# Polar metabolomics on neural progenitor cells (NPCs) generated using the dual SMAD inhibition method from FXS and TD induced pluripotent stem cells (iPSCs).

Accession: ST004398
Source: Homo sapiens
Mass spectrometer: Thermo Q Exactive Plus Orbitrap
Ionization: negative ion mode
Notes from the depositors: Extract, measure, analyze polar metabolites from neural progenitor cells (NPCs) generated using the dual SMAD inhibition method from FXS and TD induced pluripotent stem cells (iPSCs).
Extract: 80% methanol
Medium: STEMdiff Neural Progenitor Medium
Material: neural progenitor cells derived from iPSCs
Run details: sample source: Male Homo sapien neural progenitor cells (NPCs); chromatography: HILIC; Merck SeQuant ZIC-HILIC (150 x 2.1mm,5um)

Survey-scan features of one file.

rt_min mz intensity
6.62 172.046 2.5e5
6.62 288.021 1.9e5
6.62 134.972 1.6e5
6.62 239.140 1.3e5
6.65 279.099 2.3e5
6.65 154.047 1.8e5
6.65 103.998 1.8e5
6.65 174.954 1.4e5
6.67 293.176 5.9e5
6.67 127.014 1.7e5
6.67 339.094 1.5e5
6.67 297.153 1.3e5
6.67 339.200 1.5e5
6.69 94.003 9.0e5
6.69 115.014 5.6e5
6.69 147.029 3.4e5
6.69 235.121 3.1e5
6.69 140.985 3.0e5
6.69 118.003 2.9e5
6.69 169.097 2.7e5
6.69 132.038 2.4e5
6.69 215.057 2.3e5
6.69 124.014 2.2e5
6.69 72.992 2.1e5
6.69 156.040 2.1e5
6.69 194.056 2.0e5
6.69 72.008 1.9e5
6.69 188.082 1.8e5
6.69 119.035 1.8e5
6.69 174.041 1.7e5
6.69 100.998 1.7e5
6.69 163.069 1.7e5
6.69 85.003 1.7e5
6.69 204.052 1.6e5
6.69 112.003 1.5e5
6.69 207.052 1.4e5
6.69 83.032 1.4e5
6.69 216.052 1.4e5
6.69 209.067 1.4e5
6.72 265.148 4.1e5
